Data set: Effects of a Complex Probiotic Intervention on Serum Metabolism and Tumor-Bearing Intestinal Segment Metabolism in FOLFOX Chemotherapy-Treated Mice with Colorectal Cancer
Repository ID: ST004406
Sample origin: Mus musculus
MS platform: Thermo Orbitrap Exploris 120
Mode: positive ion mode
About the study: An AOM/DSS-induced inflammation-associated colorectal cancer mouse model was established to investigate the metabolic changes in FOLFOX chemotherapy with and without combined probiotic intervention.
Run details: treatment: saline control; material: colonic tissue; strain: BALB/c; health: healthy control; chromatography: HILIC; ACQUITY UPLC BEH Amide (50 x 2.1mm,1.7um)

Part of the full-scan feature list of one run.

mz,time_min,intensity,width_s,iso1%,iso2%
74.096,0.24,1.8e7,7,-,-
680.479,0.25,5.3e7,2,47,11
708.511,0.25,4.7e7,2,49,12
663.453,0.25,3.0e7,2,48,-
536.165,0.25,2.5e7,2,48,33
702.213,0.25,1.5e7,2,65,-
628.194,0.25,1.5e7,2,55,-
776.232,0.25,1.0e7,2,-,-
610.184,0.25,8.9e6,2,54,-
812.655,0.25,4.5e6,3,-,-
736.542,0.25,4.0e6,2,47,-
429.372,0.26,2.2e7,3,-,-
430.378,0.26,1.5e7,3,23,-
333.242,0.26,4.1e6,2,-,-
445.367,0.26,3.3e6,3,-,-
536.503,0.27,1.0e8,2,38,-
502.316,0.27,7.1e7,2,32,6
530.347,0.27,4.9e7,2,35,7
485.289,0.27,3.4e7,2,-,-
523.245,0.27,3.2e7,2,-,-
538.519,0.27,2.9e7,2,-,-
518.493,0.27,2.9e7,2,-,-
354.336,0.27,2.5e7,2,-,-
564.534,0.27,2.1e7,2,-,-
393.285,0.27,1.4e7,2,-,-
520.509,0.27,8.0e6,3,-,-
340.231,0.27,4.9e6,3,-,-
415.211,0.28,9.4e7,2,26,-
453.167,0.28,3.4e7,2,27,-
352.321,0.28,2.5e7,2,-,-
296.258,0.28,2.3e7,2,-,-
437.193,0.28,1.5e7,2,28,-
298.274,0.28,1.5e7,2,-,-
279.216,0.28,1.3e7,3,-,-
280.263,0.28,1.2e7,2,-,-
277.201,0.28,1.1e7,3,-,-
296.243,0.28,8.6e6,2,-,-
294.227,0.28,8.0e6,3,-,-
326.305,0.28,7.0e6,2,-,-
294.242,0.28,6.9e6,2,-,-
352.269,0.28,6.6e6,3,-,-
310.258,0.28,6.0e6,4,-,-
354.285,0.28,5.9e6,2,-,-
338.253,0.28,5.5e6,2,-,-
324.289,0.28,5.4e6,2,-,-
308.243,0.28,5.2e6,4,34,-
280.211,0.28,5.0e6,3,-,-
424.363,0.28,4.4e6,2,-,-
256.263,0.28,4.2e6,3,-,-
350.305,0.28,3.9e6,3,-,-
459.351,0.28,3.6e6,3,-,-
385.274,0.28,3.5e6,2,-,-
460.269,0.29,1.1e8,2,-,-
432.237,0.29,6.3e7,2,27,-
228.195,0.29,1.6e7,2,13,-
282.227,0.29,1.4e7,3,-,-
340.269,0.29,1.1e7,3,-,-
326.253,0.29,9.4e6,2,16,-
468.389,0.29,5.1e6,3,-,-
512.415,0.29,4.8e6,4,-,-
324.237,0.29,4.7e6,2,-,-
189.065,0.30,3.8e7,2,-,-
251.185,0.30,1.1e7,3,13,-
295.211,0.30,8.9e6,5,-,-
309.227,0.30,6.8e6,2,-,-
164.074,0.30,5.8e6,2,-,-
312.237,0.30,4.5e6,8,-,-
132.102,0.30,3.5e6,8,-,-
274.274,0.31,1.2e8,2,17,2
804.551,0.31,6.1e7,2,47,-
732.553,0.31,4.0e7,3,46,-
820.524,0.31,3.7e7,2,52,-
734.568,0.31,3.2e7,2,41,11
848.555,0.31,2.9e7,2,50,22
756.552,0.31,1.5e7,4,48,-
828.551,0.31,1.5e7,2,51,-
844.524,0.31,1.2e7,2,44,-
824.556,0.31,1.1e7,2,45,-
768.552,0.31,1.0e7,2,49,16
846.539,0.31,7.7e6,2,-,-
706.537,0.31,6.9e6,3,32,-
764.521,0.31,5.6e6,2,49,-
788.557,0.31,5.4e6,2,-,-
872.555,0.31,4.8e6,2,-,-
730.537,0.31,4.3e6,3,30,-
746.567,0.31,4.1e6,2,39,-
780.551,0.33,4.0e7,3,45,-
798.539,0.33,2.8e7,3,46,17
796.524,0.33,2.1e7,3,46,-
754.535,0.33,1.4e7,3,46,-
770.509,0.33,7.8e6,3,42,-
772.524,0.33,7.4e6,3,38,-
826.569,0.33,4.4e6,3,-,-
728.520,0.33,4.0e6,3,49,-
259.151,0.35,4.3e6,5,11,-
375.214,0.35,3.5e6,3,19,-
172.133,0.36,3.4e6,7,-,-
221.095,0.37,9.0e6,5,8,5
196.097,0.37,4.2e6,5,9,-
104.070,0.38,1.6e7,3,5,-
223.154,0.38,1.3e7,5,11,-
189.123,0.38,1.3e7,5,9,-
265.064,0.38,7.9e6,3,12,-
281.195,0.38,7.0e6,6,-,-
245.136,0.38,5.3e6,6,9,-
326.305,0.38,3.4e6,3,21,-
173.071,0.39,2.4e7,3,10,-
233.149,0.39,1.5e7,3,10,-
203.139,0.39,9.8e6,4,10,3
325.248,0.39,6.4e6,3,-,-
267.180,0.39,6.4e6,3,13,-
175.086,0.39,5.0e6,6,-,-
108.055,0.39,4.3e6,3,-,-
189.148,0.39,4.1e6,3,-,-
265.121,0.39,3.6e6,3,12,-
253.118,0.40,3.8e7,3,13,-
90.055,0.40,1.9e7,3,3,-
209.138,0.40,1.2e7,3,10,-
358.368,0.40,8.7e6,3,27,-
134.081,0.40,7.9e6,3,6,-
219.134,0.40,7.6e6,4,9,-
231.120,0.40,5.1e6,3,10,-
387.250,0.40,3.5e6,2,24,-
303.232,0.40,3.4e6,3,-,-
409.271,0.41,2.2e7,3,23,-
330.336,0.41,1.1e7,3,22,22
435.287,0.41,9.4e6,2,23,-
370.277,0.41,7.1e6,3,25,6
302.305,0.41,5.4e6,3,-,-
192.159,0.41,3.9e6,5,9,-
274.273,0.42,1.2e9,3,18,2
318.300,0.44,1.6e7,3,19,-
195.122,0.45,2.9e7,3,9,-
217.104,0.45,2.1e7,3,8,-
304.300,0.45,7.1e6,4,23,-
233.078,0.45,6.5e6,3,10,7
240.180,0.45,6.5e6,3,10,-
301.119,0.45,4.3e6,3,10,-
261.126,0.45,3.5e6,3,11,16
123.055,0.46,2.5e8,3,7,-
191.102,0.46,1.9e7,5,8,-
74.096,0.46,1.4e7,3,-,-
437.302,0.46,1.1e7,4,24,-
127.080,0.46,1.1e7,3,6,-
175.107,0.46,5.0e6,4,9,8
363.082,0.46,5.0e6,3,16,-
239.149,0.46,4.5e6,4,12,-
151.096,0.46,4.2e6,3,7,-
120.065,0.47,1.3e7,4,5,-
161.092,0.48,2.0e7,4,6,-
411.287,0.48,4.5e6,5,23,5
111.055,0.50,5.6e6,4,-,-
300.289,0.51,1.0e7,5,20,-
282.279,0.51,5.4e6,5,20,-
187.107,0.55,8.8e6,3,9,-
398.290,0.55,4.5e6,7,22,-
145.097,0.55,3.7e6,3,-,-
147.076,0.56,3.4e7,3,5,2
74.096,0.56,1.6e7,8,-,-
177.087,0.56,1.5e7,3,7,-
244.263,0.56,8.9e6,3,16,-
111.055,0.56,8.3e6,3,5,-
90.055,0.56,4.1e6,3,-,-
298.096,0.57,2.2e7,3,11,-
854.568,0.57,8.4e6,3,53,-
816.589,0.57,8.2e6,3,50,-
250.093,0.57,7.7e6,3,-,-
878.568,0.57,5.4e6,3,57,-
834.599,0.58,8.0e7,3,51,-
766.573,0.58,5.0e7,3,47,-
774.542,0.58,3.4e7,4,45,-
794.604,0.58,3.2e7,3,49,28
790.573,0.58,2.9e7,3,52,-
776.557,0.58,2.3e7,4,46,-
792.589,0.58,2.2e7,3,47,-
832.583,0.58,2.2e7,3,50,-
818.604,0.58,1.8e7,3,58,-
830.568,0.58,8.9e6,3,43,-
822.636,0.58,6.2e6,3,46,-
858.599,0.58,6.1e6,3,54,-
856.582,0.58,4.8e6,3,50,-
864.646,0.58,4.5e6,3,51,-
860.613,0.58,4.3e6,3,51,-
862.630,0.58,3.7e6,3,58,-
810.598,0.59,2.8e8,4,50,17
808.582,0.59,6.7e7,4,49,-
836.613,0.59,3.5e7,4,43,-
838.630,0.59,2.9e7,3,53,16
768.588,0.59,1.9e7,4,47,20
90.067,0.59,1.3e7,4,-,-
90.179,0.59,6.6e6,3,-,-
772.525,0.59,4.5e6,5,55,-
780.589,0.59,4.3e6,5,44,-
848.555,0.59,3.8e6,3,44,21
806.568,0.60,8.2e7,4,55,-
748.526,0.60,4.7e7,5,48,-
750.541,0.60,3.3e7,5,41,-
752.557,0.60,2.6e7,5,44,16
332.331,0.60,1.7e7,3,23,3
86.953,0.60,1.1e7,3,-,-
